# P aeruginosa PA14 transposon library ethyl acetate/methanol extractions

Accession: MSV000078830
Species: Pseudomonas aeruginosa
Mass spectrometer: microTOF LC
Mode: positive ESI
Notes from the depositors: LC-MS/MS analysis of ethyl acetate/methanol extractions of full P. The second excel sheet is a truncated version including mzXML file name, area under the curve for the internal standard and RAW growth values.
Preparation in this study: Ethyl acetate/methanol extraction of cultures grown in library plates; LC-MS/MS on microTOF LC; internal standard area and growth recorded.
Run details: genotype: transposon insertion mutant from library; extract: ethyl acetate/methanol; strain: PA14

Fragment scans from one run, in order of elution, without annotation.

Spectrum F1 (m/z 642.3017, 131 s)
70.061	177
86.095	125
157.064	138
184.107	115
211.146	113
212.104	355
217.138	141
230.119	153
240.091	100
244.127	1000
307.126	100
327.167	368
343.201	184
395.174	153
417.164	110
464.222	105
482.261	110
553.327	151

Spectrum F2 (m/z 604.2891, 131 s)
116.069	180
136.074	393
169.133	597
197.129	386
227.102	458
229.119	149
233.132	509
234.131	163
244.129	273
245.117	167
261.123	1000
262.131	164
326.173	851
360.194	221
441.235	292
461.239	179
489.236	555
490.234	168

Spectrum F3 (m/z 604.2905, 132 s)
116.068	113
136.073	514
169.133	554
197.128	350
227.103	823
229.124	187
233.128	723
245.112	202
261.124	1000
262.129	176
326.172	775
327.173	197
342.182	154
360.192	464
441.234	250
461.241	145
489.235	585
490.235	111

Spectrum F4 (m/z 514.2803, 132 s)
70.061	188
127.088	186
155.080	517
159.076	127
170.135	164
187.075	150
197.130	210
229.152	157
243.136	277
256.132	168
284.127	1000
285.133	105
300.170	134
302.136	133
318.165	148
397.209	141
415.217	717
416.217	224

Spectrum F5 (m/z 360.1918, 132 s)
70.065	114
104.047	54
116.068	47
120.080	38
143.090	32
153.100	53
181.097	96
201.124	58
208.098	35
217.137	235
222.053	53
229.154	1000
230.157	171
231.142	35
247.131	52
263.136	256
264.158	37
360.193	73

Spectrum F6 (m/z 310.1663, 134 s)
70.062	132
84.077	127
104.050	198
120.082	379
121.084	53
129.102	131
130.086	174
147.112	244
148.116	63
163.079	40
209.128	127
217.137	488
218.136	139
226.158	144
227.145	47
244.166	1000
245.160	119
300.166	81

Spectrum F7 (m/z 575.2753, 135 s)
115.089	118
120.080	217
126.055	79
175.087	74
198.122	97
216.100	193
217.133	998
218.137	133
223.155	109
226.119	388
234.108	117
245.127	484
246.129	75
314.140	65
331.161	719
332.165	116
428.213	1000
429.219	178

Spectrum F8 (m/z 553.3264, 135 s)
70.058	60
86.096	71
130.043	99
147.073	130
167.086	69
183.148	132
197.130	74
211.143	329
212.113	139
213.113	64
228.135	82
229.154	462
230.119	214
244.131	1000
245.116	468
309.151	107
325.194	141
440.247	79

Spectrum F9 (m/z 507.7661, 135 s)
110.071	302
181.097	223
208.108	263
217.119	1000
229.152	216
235.118	478
237.117	341
244.168	257
246.121	285
266.122	492
296.165	274
314.168	910
328.180	445
345.167	458
346.160	250
351.196	216
363.173	250
474.209	657

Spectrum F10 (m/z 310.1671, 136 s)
70.064	238
71.068	34
84.079	152
104.052	174
120.081	407
125.069	36
129.102	87
130.086	162
147.112	270
148.106	32
153.103	86
209.128	59
217.133	477
226.153	116
227.133	67
244.166	1000
245.144	111
300.173	103

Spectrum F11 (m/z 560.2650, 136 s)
70.064	21
120.081	42
141.101	143
169.097	257
217.133	60
245.115	1000
246.117	76
298.155	66
316.164	72
392.180	44
393.180	22

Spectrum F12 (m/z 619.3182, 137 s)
104.054	109
120.083	97
147.113	109
181.095	73
201.107	131
217.132	75
226.151	108
229.104	135
230.107	64
244.166	1000
245.144	137
294.182	58
376.172	411
380.187	59
391.226	143
392.238	74
488.293	79
619.320	209
